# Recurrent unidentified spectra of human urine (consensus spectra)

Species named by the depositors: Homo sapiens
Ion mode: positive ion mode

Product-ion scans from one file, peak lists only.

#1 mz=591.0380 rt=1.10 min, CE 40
[205.002,100],
[143.002,70],
[161.012,68],
[248.992,58],
[186.992,50],
[223.013,42],
[267.003,24],
[116.986,19],
[124.991,18],
[84.960,14],
[230.982,13],
[134.997,13],
[98.976,12],
[177.008,8],
[162.992,8],
[158.997,7],
[144.981,7],
[168.981,7],
[211.028,6],
[145.018,6],
[229.039,5],
[102.971,5],
[179.023,4],
[115.007,4],
[56.965,4],
[163.028,3],
[203.023,3],
[133.018,3]

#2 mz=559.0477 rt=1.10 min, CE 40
[193.004,100],
[261.030,59],
[211.014,32],
[205.002,16],
[143.002,15],
[161.012,12],
[235.014,12],
[279.040,11],
[305.020,10],
[248.992,10],
[287.010,10],
[186.992,10],
[263.009,9],
[223.013,7],
[251.046,5],
[129.103,5],
[84.960,4],
[116.986,4],
[267.003,3],
[340.998,3]

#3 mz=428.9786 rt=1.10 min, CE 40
[255.040,100],
[223.008,27],
[213.030,27],
[273.051,26],
[252.124,24],
[237.030,23],
[182.977,23],
[156.998,18],
[231.040,17],
[248.988,15],
[253.128,12],
[266.998,10],
[91.058,8],
[108.081,8],
[116.966,7],
[197.029,7],
[225.024,7],
[251.004,7],
[247.024,6],
[241.019,5],
[167.056,5],
[276.983,5],
[331.112,5],
[229.013,4],
[149.045,4],
[73.047,4],
[98.984,4],
[209.055,4],
[207.013,4],
[143.002,4],
[294.993,3],
[359.029,3],
[232.993,3],
[128.032,3]

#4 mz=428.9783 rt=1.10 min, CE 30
[255.040,100],
[223.008,96],
[182.977,86],
[225.024,86],
[251.003,66],
[320.972,56],
[338.983,45],
[364.962,43],
[266.998,41],
[294.993,39],
[156.998,33],
[241.019,32],
[197.029,28],
[248.988,27],
[237.030,26],
[269.014,26],
[276.982,24],
[273.051,24],
[207.013,24],
[366.978,15],
[210.972,12],
[232.993,11],
[292.977,10],
[183.013,10],
[116.966,9],
[254.962,9],
[346.952,9],
[252.982,8],
[228.982,8],
[278.998,8],
[235.008,8],
[208.993,7],
[208.956,7],
[384.988,7],
[348.967,7],
[313.003,7]

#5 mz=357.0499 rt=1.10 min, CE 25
[114.066,100]

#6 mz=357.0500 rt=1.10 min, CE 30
[114.066,100]

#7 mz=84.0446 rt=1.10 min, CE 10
[84.045,100],
[56.050,9]

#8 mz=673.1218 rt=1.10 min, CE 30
[169.036,100]

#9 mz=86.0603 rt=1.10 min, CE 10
[86.060,100],
[86.096,8]

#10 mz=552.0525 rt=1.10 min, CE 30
[248.992,100],
[205.003,59],
[404.999,46],
[267.003,42],
[186.992,27],
[317.019,26],
[223.013,18],
[423.009,18],
[161.013,15],
[230.982,14],
[255.018,13],
[143.002,13],
[318.998,13],
[211.028,12],
[386.990,12],
[361.009,11],
[299.008,11],
[342.998,10],
[229.038,8],
[273.029,8],
[337.009,8],
[231.018,7],
[213.007,6],
[275.008,6],
[116.986,6],
[178.227,5],
[98.976,5],
[203.023,5],
[145.018,4],
[285.040,4],
[185.012,4],
[256.998,4],
[177.007,3],
[162.992,3],
[280.016,3],
[291.002,3]

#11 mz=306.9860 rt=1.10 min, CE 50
[132.969,100],
[150.980,17],
[158.974,14],
[130.979,11],
[90.948,9],
[89.964,8],
[72.937,5],
[88.968,4],
[150.969,4],
[70.958,4],
[130.990,3]

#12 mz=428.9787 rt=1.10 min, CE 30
[255.041,100],
[182.977,40],
[223.008,39],
[225.024,35],
[237.030,27],
[251.003,25],
[273.051,23],
[320.972,22],
[338.983,19],
[252.123,18],
[266.999,17],
[294.993,15],
[364.963,15],
[359.030,14],
[248.988,11],
[241.020,11],
[269.014,11],
[156.998,10],
[276.983,10],
[197.029,10],
[207.014,9],
[253.127,9],
[247.024,8],
[331.112,8],
[229.014,7],
[210.972,7],
[91.058,6],
[366.978,5],
[232.992,5],
[225.085,5],
[149.045,5],
[178.225,5],
[236.999,5],
[235.009,4],
[332.115,4],
[227.003,4]

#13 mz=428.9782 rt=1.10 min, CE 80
[116.966,100],
[156.998,17],
[182.977,11],
[98.956,11],
[80.945,10],
[180.998,7],
[67.018,4],
[213.030,3],
[174.019,3],
[56.965,3],
[204.998,3]

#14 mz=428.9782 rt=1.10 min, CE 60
[116.966,100],
[156.998,63],
[182.977,55],
[213.030,20],
[204.998,17],
[248.987,13],
[231.040,12],
[223.008,12],
[180.998,12],
[98.956,10],
[266.998,6],
[206.977,6],
[179.018,6],
[230.977,4],
[197.029,4],
[166.982,4],
[80.945,4],
[208.956,4],
[164.966,4],
[255.040,4]

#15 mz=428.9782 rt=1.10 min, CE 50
[182.977,100],
[156.998,96],
[116.966,71],
[223.008,52],
[248.987,47],
[213.030,24],
[204.998,22],
[266.998,22],
[231.040,16],
[255.040,15],
[180.998,13],
[197.029,11],
[241.019,11],
[230.977,8],
[208.956,8],
[179.018,8],
[98.956,8],
[210.972,7],
[166.982,7],
[232.992,7],
[183.013,7],
[276.982,7],
[207.013,7],
[164.966,6],
[292.977,6],
[251.003,5],
[206.977,5],
[274.967,5],
[208.992,5],
[184.992,4],
[237.030,4],
[273.051,4],
[142.982,3],
[225.024,3],
[302.961,3]

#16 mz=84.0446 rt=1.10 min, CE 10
[84.045,100],
[56.050,9]

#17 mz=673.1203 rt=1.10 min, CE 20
[169.036,100],
[337.064,3]

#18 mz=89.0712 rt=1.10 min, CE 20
[72.045,100],
[89.071,13]

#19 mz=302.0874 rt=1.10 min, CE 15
[126.055,100],
[302.087,23]

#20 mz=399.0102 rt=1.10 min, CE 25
[243.004,100],
[261.015,40],
[311.030,29],
[205.002,22],
[143.002,21],
[293.020,19],
[267.004,18],
[161.012,17],
[224.994,17],
[337.010,17],
[285.015,15],
[186.992,12],
[248.992,11],
[283.035,10],
[313.010,9],
[269.020,9],
[223.013,9],
[294.999,7],
[373.012,7],
[124.991,7],
[381.000,6],
[355.021,5],
[399.011,5],
[84.960,4],
[116.986,4],
[98.976,4],
[287.030,3],
[362.989,3],
[237.091,3],
[318.999,3],
[301.046,3]

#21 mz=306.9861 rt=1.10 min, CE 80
[90.948,100],
[132.970,90],
[72.937,70],
[89.964,20],
[70.958,19],
[150.980,17],
[88.969,15],
[108.958,13],
[133.954,12],
[115.943,8],
[56.965,8],
[55.935,7],
[96.045,5],
[116.966,5],
[130.979,5],
[114.959,4],
[68.050,4],
[84.081,4],
[150.969,4],
[85.029,3],
[80.049,3]

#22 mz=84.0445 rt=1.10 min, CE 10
[84.045,100],
[56.050,12]

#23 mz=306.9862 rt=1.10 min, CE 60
[132.970,100],
[90.948,21],
[150.980,19],
[72.937,13],
[89.964,9],
[130.979,9],
[70.958,8],
[88.969,7],
[158.974,7],
[150.969,5],
[96.045,4],
[108.959,4],
[114.066,3],
[133.954,3]

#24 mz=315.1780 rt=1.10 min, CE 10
[202.119,100],
[315.178,22]

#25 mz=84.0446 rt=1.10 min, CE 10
[84.045,100],
[56.050,8]

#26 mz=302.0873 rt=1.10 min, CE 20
[126.055,100],
[302.087,5]

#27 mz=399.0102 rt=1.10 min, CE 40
[243.004,100],
[261.014,42],
[143.002,29],
[161.012,27],
[224.994,16],
[186.992,9],
[124.991,9],
[116.986,7],
[205.002,6],
[84.960,6],
[134.997,6],
[56.965,6],
[266.984,5],
[98.976,5],
[162.992,3]

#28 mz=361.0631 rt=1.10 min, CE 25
[169.036,100],
[186.992,12],
[205.002,8],
[143.002,4],
[161.012,3]

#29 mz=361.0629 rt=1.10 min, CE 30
[169.036,100],
[186.992,12],
[205.002,7],
[143.002,5],
[161.012,5],
[141.041,3]

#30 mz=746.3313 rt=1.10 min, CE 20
[186.124,100],
[257.161,98],
[430.157,87],
[373.136,82],
[129.102,70],
[558.252,46],
[302.098,42],
[412.147,26],
[445.241,22],
[317.182,19],
[374.204,18],
[746.331,11],
[355.125,10],
[201.087,9],
[540.241,9],
[189.087,8],
[402.163,6],
[258.108,4],
[631.304,4],
[394.967,4],
[244.092,3]

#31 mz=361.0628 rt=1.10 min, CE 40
[169.036,100],
[186.992,10],
[141.041,9],
[143.002,7],
[161.012,6],
[205.002,5],
[152.009,3],
[126.030,3]

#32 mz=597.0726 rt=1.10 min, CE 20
[405.046,100],
[344.029,31],
[359.040,15],
[362.039,10],
[387.035,10],
[460.962,9],
[423.009,6],
[341.030,4],
[326.018,4],
[442.952,4],
[348.000,3]

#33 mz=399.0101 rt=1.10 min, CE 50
[243.004,100],
[261.014,37],
[143.002,32],
[161.012,25],
[224.993,24],
[56.965,18],
[124.991,12],
[266.984,9],
[116.986,9],
[186.992,9],
[84.960,8],
[98.976,7],
[134.997,6],
[218.008,5],
[199.998,4],
[162.992,4],
[144.981,4],
[248.973,4],
[158.997,4],
[241.005,3],
[205.002,3],
[206.984,3],
[168.981,3]

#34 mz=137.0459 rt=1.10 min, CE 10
[137.046,100]

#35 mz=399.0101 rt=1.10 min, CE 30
[243.004,100],
[261.014,41],
[143.002,23],
[161.012,22],
[224.994,16],
[205.002,15],
[186.992,10],
[311.030,9],
[267.004,9],
[285.014,8],
[124.991,7],
[373.012,7],
[223.013,6],
[293.020,6],
[116.986,5],
[84.960,5],
[337.010,4],
[248.992,4],
[134.997,4],
[98.976,4],
[269.020,3],
[283.035,3]

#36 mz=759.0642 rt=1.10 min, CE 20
[423.009,100],
[404.998,24],
[317.018,5],
[361.008,3]

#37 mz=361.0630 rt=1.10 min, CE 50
[169.036,100],
[141.041,30],
[126.030,12],
[152.009,10],
[186.992,9],
[56.965,9],
[143.002,8],
[161.012,7],
[170.020,5],
[98.035,4],
[124.991,3],
[84.081,3]

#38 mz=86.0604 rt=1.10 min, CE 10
[86.060,100],
[86.096,7]

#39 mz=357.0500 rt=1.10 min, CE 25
[114.066,100]

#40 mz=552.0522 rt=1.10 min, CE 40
[205.002,100],
[248.992,61],
[143.002,59],
[161.013,58],
[186.992,54],
[223.013,42],
[267.003,23],
[124.991,18],
[98.976,15],
[84.960,15],
[230.982,14],
[116.986,13],
[134.997,10],
[158.997,9],
[177.007,8],
[406.133,7],
[144.981,6],
[211.028,6],
[162.992,6],
[168.981,6],
[231.017,6],
[114.066,5],
[278.045,5],
[236.027,5],
[163.028,4]
